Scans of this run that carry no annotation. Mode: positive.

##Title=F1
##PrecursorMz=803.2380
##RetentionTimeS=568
803.2305 : 1000
801.5645 : 85
801.4835 : 55
800.5411 : 56
799.5403 : 38
737.5244 : 44
717.5093 : 33
612.9215 : 33
554.8802 : 32
525.3578 : 38
496.3382 : 32
467.3236 : 38
447.3066 : 34
409.2709 : 44
362.9360 : 47
265.9653 : 36
226.9556 : 304
158.9685 : 34
//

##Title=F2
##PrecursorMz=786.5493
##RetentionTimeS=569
786.5508 : 1000
784.6001 : 8
783.8850 : 6
783.6146 : 12
783.5518 : 7
757.5285 : 9
737.5105 : 6
717.5133 : 8
679.4698 : 15
621.4218 : 11
605.5617 : 13
563.3846 : 10
505.3386 : 9
447.2982 : 19
389.2533 : 11
226.9548 : 23
186.1281 : 10
184.0770 : 9
175.1350 : 10
158.9625 : 6
117.0922 : 11
90.9792 : 8
//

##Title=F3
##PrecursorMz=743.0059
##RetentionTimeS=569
743.0057 : 1000
741.5001 : 57
740.5780 : 91
739.5797 : 22
739.5262 : 29
720.0068 : 28
719.5084 : 28
505.3385 : 18
447.2917 : 18
336.9315 : 19
265.9630 : 35
226.9537 : 67
200.9557 : 28
197.9751 : 24
184.0755 : 21
158.9639 : 31
117.0932 : 18
//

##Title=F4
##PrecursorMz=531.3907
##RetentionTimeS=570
531.3920 : 1000
375.2144 : 55
346.7931 : 56
226.9519 : 82
158.9665 : 156
90.9775 : 157
//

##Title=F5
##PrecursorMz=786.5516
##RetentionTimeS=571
786.5508 : 1000
717.5163 : 11
680.4821 : 6
679.4664 : 9
621.4191 : 12
605.5604 : 5
563.3837 : 11
505.3387 : 12
447.2984 : 14
389.2562 : 10
226.9537 : 10
215.1485 : 6
175.1358 : 9
157.1037 : 7
117.0934 : 10
//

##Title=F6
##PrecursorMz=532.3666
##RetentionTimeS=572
532.3665 : 1000
529.3837 : 51
275.1600 : 75
226.9542 : 137
158.9658 : 278
90.9782 : 103
//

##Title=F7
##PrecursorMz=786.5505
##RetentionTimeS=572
786.5508 : 1000
737.5058 : 5
717.5096 : 11
679.4664 : 7
621.4276 : 8
563.3858 : 12
505.3392 : 14
447.2976 : 10
389.2538 : 10
226.9544 : 6
186.1270 : 7
175.1349 : 9
117.0921 : 12
//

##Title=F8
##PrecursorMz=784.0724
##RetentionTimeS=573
781.5261 : 232
737.5096 : 412
717.5109 : 471
679.4655 : 448
622.4316 : 236
621.4247 : 685
564.3858 : 281
563.3823 : 853
505.3434 : 843
447.2982 : 1000
389.2577 : 643
331.2113 : 267
313.2024 : 237
233.1765 : 438
226.9550 : 296
215.1484 : 296
186.1269 : 413
175.1353 : 613
157.1227 : 409
157.1065 : 392
117.0924 : 675
99.0821 : 324
//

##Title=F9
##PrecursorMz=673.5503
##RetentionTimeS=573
671.5186 : 85
671.4378 : 60
649.7837 : 50
373.2791 : 72
358.2902 : 101
357.2841 : 249
356.2723 : 208
355.2684 : 1000
338.2665 : 66
337.2609 : 286
310.2696 : 83
309.2615 : 275
265.9655 : 129
245.1554 : 151
226.9517 : 100
221.1568 : 65
216.9275 : 58
201.1648 : 81
200.9561 : 81
158.9645 : 58
129.9875 : 56
125.0963 : 49
//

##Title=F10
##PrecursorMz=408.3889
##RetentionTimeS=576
391.3790 : 79
390.3766 : 172
240.2698 : 65
184.8916 : 133
151.1368 : 64
150.1300 : 1000
135.1066 : 92
133.1056 : 68
123.1186 : 66
122.0956 : 108
108.0815 : 61
107.0881 : 56
105.0721 : 56
95.0724 : 223
81.0679 : 55
//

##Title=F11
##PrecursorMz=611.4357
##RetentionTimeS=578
611.4309 : 1000
609.4700 : 36
609.4224 : 57
608.5127 : 46
608.4221 : 64
608.1683 : 73
607.9198 : 47
424.3747 : 73
423.3682 : 239
336.9295 : 43
327.3446 : 41
310.3137 : 64
282.2881 : 54
200.9552 : 129
184.8920 : 36
90.9779 : 48
//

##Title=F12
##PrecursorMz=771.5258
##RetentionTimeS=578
771.5248 : 1000
737.5027 : 58
679.4616 : 69
621.4252 : 34
563.3836 : 98
505.3388 : 68
447.2995 : 87
430.9190 : 78
389.2556 : 47
362.9332 : 146
331.2124 : 40
265.9728 : 55
227.9585 : 37
226.9551 : 670
175.1289 : 45
158.9648 : 134
157.1257 : 42
157.1063 : 30
117.0934 : 62
115.0767 : 37
90.9793 : 70
87.0445 : 35
//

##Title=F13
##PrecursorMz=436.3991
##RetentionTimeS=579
436.3991 : 1000
434.3868 : 56
252.8806 : 112
184.8912 : 343
150.1291 : 123
129.9902 : 44
109.1023 : 51
//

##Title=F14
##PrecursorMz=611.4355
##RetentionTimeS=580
611.4321 : 1000
609.4816 : 43
608.6710 : 26
608.5114 : 50
608.4275 : 37
608.1711 : 62
310.3144 : 26
283.2629 : 21
282.2789 : 25
226.9554 : 53
200.9549 : 154
184.8895 : 44
158.9658 : 34
143.1104 : 22
//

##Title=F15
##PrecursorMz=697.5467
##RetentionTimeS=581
697.5478 : 1000
695.5291 : 379
694.5735 : 19
694.5205 : 36
677.5034 : 14
626.4318 : 19
553.5386 : 16
398.2772 : 53
397.2754 : 214
324.2649 : 41
323.2590 : 244
323.2008 : 15
322.2450 : 37
321.2456 : 129
265.9687 : 14
226.9535 : 151
218.9188 : 19
158.9647 : 30
90.9787 : 21
//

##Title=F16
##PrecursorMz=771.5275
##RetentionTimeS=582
771.5278 : 1000
769.4397 : 17
749.5212 : 17
749.0379 : 21
748.5251 : 27
747.4807 : 21
737.5038 : 16
430.9174 : 56
362.9286 : 92
294.9431 : 60
265.9653 : 22
226.9532 : 405
158.9650 : 96
117.0920 : 19
90.9781 : 64
87.0454 : 22
//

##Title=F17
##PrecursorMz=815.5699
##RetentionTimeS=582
815.5725 : 1000
786.5453 : 6
737.5058 : 8
679.4707 : 10
621.4252 : 8
563.3799 : 12
505.3416 : 15
447.2917 : 12
389.2572 : 12
233.1769 : 7
226.9551 : 11
186.1279 : 12
184.0785 : 6
175.1359 : 11
117.0925 : 11
//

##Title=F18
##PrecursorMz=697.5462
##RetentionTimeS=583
697.5443 : 595
695.5308 : 1000
694.5338 : 39
694.4906 : 42
694.4528 : 30
398.2832 : 35
397.2758 : 159
323.2597 : 140
322.2488 : 97
321.2439 : 477
226.9545 : 203
218.9261 : 34
158.9678 : 49
//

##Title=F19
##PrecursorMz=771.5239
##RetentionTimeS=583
771.5266 : 1000
768.4962 : 28
430.9179 : 92
362.9278 : 112
294.9449 : 48
265.9607 : 34
226.9536 : 609
158.9676 : 127
90.9776 : 49
//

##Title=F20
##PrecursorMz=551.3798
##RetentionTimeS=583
551.3778 : 1000
265.1423 : 34
142.9394 : 29
117.0917 : 22
//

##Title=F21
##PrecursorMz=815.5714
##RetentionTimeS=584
815.5708 : 1000
737.5073 : 7
679.4662 : 8
621.4271 : 9
563.3804 : 13
505.3463 : 14
447.3007 : 11
389.2566 : 7
226.9538 : 10
186.1251 : 7
175.1352 : 8
157.1058 : 6
117.0916 : 12
//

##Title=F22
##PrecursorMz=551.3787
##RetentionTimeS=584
551.3786 : 1000
549.4954 : 21
549.4208 : 32
218.9214 : 18
184.8937 : 22
142.9404 : 30
//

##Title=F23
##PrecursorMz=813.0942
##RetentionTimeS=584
795.5532 : 335
738.5172 : 359
737.5148 : 755
679.4695 : 684
622.4268 : 319
621.4247 : 741
564.3912 : 292
563.3876 : 895
505.3365 : 853
447.2986 : 1000
389.2531 : 660
331.2134 : 305
313.2039 : 344
233.1791 : 388
226.9538 : 574
215.1469 : 408
186.1257 : 577
175.1358 : 679
157.1249 : 309
157.1075 : 368
117.0920 : 682
115.0761 : 273
//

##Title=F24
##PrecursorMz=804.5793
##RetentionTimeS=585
804.5795 : 87
802.8959 : 1000
801.5396 : 66
738.5419 : 89
737.5120 : 86
679.4686 : 76
621.4207 : 154
563.3807 : 126
505.3410 : 161
447.3023 : 153
389.2563 : 117
362.9327 : 70
265.9694 : 62
233.1774 : 95
226.9539 : 310
186.1283 : 94
175.1342 : 123
158.9665 : 70
157.1246 : 60
157.1062 : 94
117.0935 : 178
115.0771 : 80
//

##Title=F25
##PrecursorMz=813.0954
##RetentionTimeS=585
796.5550 : 220
795.5611 : 211
738.5157 : 339
737.5095 : 569
679.4730 : 490
622.4276 : 250
621.4285 : 667
564.3889 : 216
563.3784 : 644
506.3448 : 271
505.3389 : 1000
447.2967 : 762
389.2578 : 800
331.2110 : 259
313.2036 : 214
244.1661 : 211
233.1783 : 285
226.9559 : 366
215.1496 : 234
186.1261 : 374
175.1340 : 388
117.0923 : 653
//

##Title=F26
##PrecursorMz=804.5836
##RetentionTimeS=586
802.8986 : 1000
802.0505 : 66
801.5562 : 115
795.5511 : 135
738.5228 : 64
737.5118 : 132
679.4667 : 145
621.4207 : 147
563.3825 : 157
506.3469 : 68
505.3410 : 184
447.2991 : 201
389.2546 : 218
362.9278 : 67
331.2104 : 84
233.1775 : 65
226.9546 : 291
186.1277 : 145
175.1339 : 137
158.9657 : 73
157.1080 : 73
117.0908 : 193
//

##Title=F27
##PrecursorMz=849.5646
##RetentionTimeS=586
817.5831 : 72
817.0737 : 208
816.5748 : 507
816.0733 : 950
815.5714 : 1000
226.9540 : 85
158.9656 : 31
//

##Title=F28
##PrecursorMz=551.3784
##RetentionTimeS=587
551.3777 : 1000
505.3400 : 12
467.3195 : 7
447.2920 : 10
438.8011 : 7
389.2565 : 14
380.2555 : 8
142.9384 : 19
//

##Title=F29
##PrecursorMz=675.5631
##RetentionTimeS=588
359.2903 : 34
358.2878 : 246
357.2835 : 1000
340.2765 : 32
339.2737 : 145
321.2583 : 30
311.2787 : 54
283.2661 : 72
275.2056 : 55
265.2562 : 69
261.1908 : 40
247.2477 : 47
247.1717 : 51
221.1556 : 35
215.1832 : 43
195.1413 : 43
193.1249 : 32
163.1514 : 32
161.1349 : 32
149.1347 : 45
147.1185 : 35
//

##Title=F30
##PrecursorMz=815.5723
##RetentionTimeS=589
815.5722 : 1000
795.5543 : 5
737.5125 : 7
679.4692 : 9
621.4241 : 10
563.3835 : 12
506.3444 : 5
505.3413 : 11
447.2994 : 13
389.2563 : 9
331.2144 : 5
186.1274 : 7
175.1356 : 5
117.0928 : 6
//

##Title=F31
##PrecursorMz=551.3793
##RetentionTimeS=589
551.3790 : 1000
549.4650 : 13
549.4002 : 8
548.4526 : 10
505.3429 : 10
467.3268 : 11
447.3012 : 20
389.2576 : 12
184.8904 : 8
158.9683 : 8
142.9426 : 20
//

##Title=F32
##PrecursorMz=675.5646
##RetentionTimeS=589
359.2908 : 35
358.2870 : 267
357.2834 : 1000
340.2747 : 35
339.2742 : 102
321.2618 : 54
311.2758 : 63
283.2673 : 85
275.2036 : 44
265.2553 : 80
261.1898 : 59
247.2459 : 60
247.1731 : 62
221.1597 : 40
215.1822 : 60
195.1420 : 32
175.1510 : 35
163.1506 : 32
149.1351 : 49
135.1185 : 48
//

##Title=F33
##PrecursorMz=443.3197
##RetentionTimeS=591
384.2951 : 110
383.2974 : 280
184.8918 : 164
104.9931 : 1000
//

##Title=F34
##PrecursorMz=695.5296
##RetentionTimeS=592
695.5296 : 1000
693.4669 : 11
693.1451 : 17
692.7999 : 15
625.4218 : 23
397.2766 : 10
357.2846 : 15
323.2590 : 9
322.2495 : 43
321.2437 : 267
226.9541 : 29
216.9255 : 13
158.9674 : 9
//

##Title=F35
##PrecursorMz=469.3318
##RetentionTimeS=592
469.3311 : 1000
467.5417 : 86
467.4489 : 173
467.3767 : 49
467.3235 : 41
466.5392 : 160
466.4432 : 315
466.4007 : 46
409.3090 : 136
197.9765 : 52
184.8894 : 79
129.9899 : 205
104.9937 : 666
//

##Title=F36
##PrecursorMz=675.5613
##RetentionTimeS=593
673.4703 : 100
654.4411 : 63
470.3334 : 171
469.3307 : 591
358.2871 : 192
357.2831 : 1000
339.2711 : 177
311.2760 : 102
300.2673 : 102
299.2626 : 753
281.2508 : 150
265.9655 : 69
263.2375 : 74
261.1881 : 99
253.2579 : 105
247.1751 : 70
226.9546 : 79
175.1487 : 65
163.1497 : 73
161.1352 : 83
141.1303 : 80
104.9901 : 68
//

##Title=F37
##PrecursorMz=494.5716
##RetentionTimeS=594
494.5717 : 1000
492.4621 : 112
386.3824 : 6
270.3188 : 13
242.2882 : 13
226.9537 : 11
184.8916 : 7
158.9656 : 18
112.0866 : 11
90.9776 : 9
85.1011 : 5
70.0677 : 7
//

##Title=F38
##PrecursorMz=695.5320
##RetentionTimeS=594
695.5289 : 1000
693.5305 : 10
693.4655 : 27
693.1418 : 25
692.8040 : 16
692.4653 : 8
626.4225 : 8
625.4258 : 24
397.2734 : 9
352.9023 : 11
352.8024 : 9
323.2486 : 10
322.2479 : 57
321.2448 : 244
227.9574 : 10
226.9538 : 68
216.9258 : 28
184.8897 : 9
158.9657 : 23
90.9754 : 12
//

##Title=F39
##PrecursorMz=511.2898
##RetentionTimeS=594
509.4625 : 214
508.4584 : 316
491.4495 : 275
490.4480 : 502
443.3145 : 68
242.8532 : 45
184.8941 : 41
160.9505 : 59
158.9667 : 85
144.9367 : 70
142.9404 : 1000
90.9783 : 62
//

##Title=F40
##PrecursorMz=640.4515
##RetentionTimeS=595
640.4518 : 1000
638.5187 : 22
638.4469 : 25
638.0645 : 22
637.4891 : 24
469.3327 : 30
265.9690 : 23
226.9534 : 58
200.9593 : 22
164.9243 : 45
158.9653 : 49
142.9408 : 47
129.9889 : 42
//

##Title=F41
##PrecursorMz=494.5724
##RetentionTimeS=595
494.5728 : 1000
492.4624 : 109
386.3824 : 9
270.3221 : 20
243.2881 : 5
242.2877 : 16
226.9544 : 19
184.8921 : 13
158.9671 : 22
112.0868 : 14
90.9783 : 16
85.1042 : 6
//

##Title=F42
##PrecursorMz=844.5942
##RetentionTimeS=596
844.5925 : 1000
795.5550 : 7
738.5176 : 6
737.5075 : 11
679.4722 : 12
621.4243 : 9
563.3854 : 8
505.3405 : 15
447.2921 : 9
389.2569 : 7
265.9664 : 7
233.1774 : 7
226.9536 : 15
216.9283 : 5
215.1488 : 5
206.1404 : 6
186.1278 : 12
175.1375 : 7
117.0926 : 9
//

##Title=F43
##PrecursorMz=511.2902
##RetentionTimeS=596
509.4655 : 156
509.3510 : 55
508.4581 : 311
492.4658 : 52
491.4523 : 215
490.4471 : 453
242.8495 : 37
158.9657 : 59
144.9369 : 45
142.9402 : 1000
90.9762 : 53
//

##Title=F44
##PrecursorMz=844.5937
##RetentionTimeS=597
844.5934 : 1000
795.5524 : 6
737.5087 : 6
679.4724 : 9
621.4241 : 13
563.3848 : 9
505.3389 : 11
447.2998 : 11
389.2549 : 8
331.2157 : 6
244.1695 : 6
233.1781 : 7
226.9537 : 11
186.1261 : 7
175.1353 : 9
157.1242 : 6
157.1057 : 6
//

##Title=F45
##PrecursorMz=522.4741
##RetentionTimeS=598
522.4741 : 1000
520.4147 : 30
520.3478 : 55
519.8407 : 74
519.4797 : 34
519.3495 : 52
506.4730 : 87
505.4628 : 250
504.4626 : 696
320.8628 : 47
252.8781 : 173
226.9534 : 52
216.9265 : 33
184.8918 : 259
158.9688 : 40
90.9799 : 44
80.9516 : 32
//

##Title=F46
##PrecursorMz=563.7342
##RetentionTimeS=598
561.4172 : 336
561.3508 : 53
505.3368 : 54
496.3390 : 78
447.2958 : 134
438.2956 : 60
429.2871 : 59
409.7768 : 93
409.2745 : 74
400.2705 : 60
389.2554 : 127
380.2569 : 123
371.2461 : 73
310.3130 : 54
282.2788 : 91
265.9637 : 52
226.9542 : 1000
184.8969 : 77
175.1354 : 56
158.9671 : 662
117.0941 : 85
90.9770 : 189
//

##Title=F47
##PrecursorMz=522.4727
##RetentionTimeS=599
522.4727 : 1000
520.4030 : 39
520.3316 : 32
519.8431 : 38
519.3377 : 39
506.4695 : 53
505.4648 : 311
504.4623 : 679
320.8698 : 36
252.8788 : 177
216.9260 : 73
185.8950 : 43
184.8895 : 147
158.9675 : 51
//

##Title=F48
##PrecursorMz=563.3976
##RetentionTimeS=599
561.4156 : 310
525.3644 : 80
505.3471 : 103
496.3324 : 73
448.3051 : 86
447.2965 : 187
438.2938 : 96
429.2900 : 79
409.7744 : 95
409.2694 : 133
389.2582 : 110
380.2485 : 115
351.2303 : 160
342.2275 : 97
331.2174 : 120
255.1570 : 85
226.9552 : 1000
216.9250 : 80
184.8934 : 85
158.9655 : 897
117.0924 : 98
90.9778 : 401
//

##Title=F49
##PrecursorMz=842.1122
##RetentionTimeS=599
795.5541 : 365
738.5112 : 230
737.5085 : 440
680.4673 : 209
679.4671 : 605
621.4290 : 433
563.3826 : 591
506.3456 : 179
505.3415 : 598
448.3045 : 189
447.2979 : 608
430.9184 : 276
389.2560 : 510
362.9287 : 397
244.1703 : 183
233.1772 : 230
226.9552 : 1000
215.1486 : 226
186.1258 : 311
175.1357 : 446
157.1048 : 210
117.0925 : 444
//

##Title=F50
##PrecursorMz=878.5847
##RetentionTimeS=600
846.6042 : 68
846.0983 : 205
845.5965 : 571
845.0949 : 1000
844.5925 : 939
843.5832 : 32
265.9648 : 35
226.9558 : 53
//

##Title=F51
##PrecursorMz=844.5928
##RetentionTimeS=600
844.5930 : 1000
795.5550 : 5
737.5101 : 8
679.4662 : 9
621.4278 : 11
563.3820 : 10
505.3414 : 10
447.2976 : 11
389.2571 : 10
233.1771 : 6
186.1263 : 7
175.1360 : 7
117.0920 : 9
//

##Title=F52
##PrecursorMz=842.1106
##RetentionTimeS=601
795.5547 : 340
737.5125 : 467
680.4724 : 298
679.4715 : 601
622.4311 : 219
621.4249 : 770
563.3820 : 597
506.3409 : 216
505.3395 : 797
447.2996 : 660
430.9185 : 268
389.2551 : 553
362.9311 : 321
331.2101 : 324
313.2038 : 234
233.1777 : 242
226.9541 : 1000
215.1483 : 212
186.1273 : 433
175.1360 : 502
157.1089 : 437
117.0920 : 396
//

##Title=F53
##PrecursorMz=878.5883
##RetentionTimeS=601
846.5977 : 47
846.0954 : 219
845.5946 : 568
845.0944 : 855
844.5923 : 1000
226.9530 : 54
//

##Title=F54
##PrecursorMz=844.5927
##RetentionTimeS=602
844.5932 : 1000
795.5506 : 5
737.5062 : 8
679.4675 : 9
621.4284 : 10
563.3818 : 9
505.3415 : 10
447.2962 : 11
389.2552 : 6
186.1284 : 6
175.1348 : 7
157.1046 : 6
117.0923 : 8
//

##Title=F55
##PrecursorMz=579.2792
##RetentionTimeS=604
577.4240 : 83
576.4261 : 253
575.4151 : 41
226.9510 : 41
216.9247 : 34
194.0854 : 42
184.8942 : 32
166.9235 : 35
164.9226 : 1000
158.9684 : 54
142.9403 : 355
129.9867 : 46
107.9681 : 30
90.9779 : 37
//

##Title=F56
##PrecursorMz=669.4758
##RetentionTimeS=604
669.4766 : 1000
667.9446 : 76
667.7818 : 29
667.5732 : 31
667.4233 : 40
623.0403 : 39
622.0354 : 69
265.9669 : 124
226.9551 : 486
158.9673 : 209
129.9901 : 36
90.9773 : 124
//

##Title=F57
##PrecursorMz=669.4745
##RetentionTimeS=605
669.4739 : 1000
667.9415 : 53
667.7887 : 56
667.4686 : 38
666.4478 : 24
648.7743 : 25
623.0456 : 32
622.0347 : 41
265.9650 : 72
226.9545 : 336
200.9589 : 23
158.9667 : 194
129.9896 : 44
90.9775 : 88
//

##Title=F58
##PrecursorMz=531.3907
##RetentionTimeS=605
531.3917 : 1000
529.4218 : 48
529.3746 : 45
226.9537 : 190
184.8908 : 43
158.9669 : 258
129.9889 : 35
90.9782 : 106
//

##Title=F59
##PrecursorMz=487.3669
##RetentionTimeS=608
487.3681 : 1000
485.3569 : 54
484.3498 : 87
226.9556 : 229
216.9252 : 111
158.9661 : 218
90.9770 : 118
//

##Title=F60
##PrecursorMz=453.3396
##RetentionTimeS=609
453.3369 : 235
451.4164 : 181
450.4172 : 350
450.3545 : 48
188.0414 : 63
187.0392 : 1000
184.8910 : 148
104.9950 : 57
90.9800 : 70
//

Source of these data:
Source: Mus musculus
Acquired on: impact
Preparation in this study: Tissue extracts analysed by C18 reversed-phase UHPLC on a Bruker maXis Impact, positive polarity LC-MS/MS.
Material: vagina
Method: C18 RP-UHPLC positive maXis Impact
Treatment: Trichomonas colonization
Tags: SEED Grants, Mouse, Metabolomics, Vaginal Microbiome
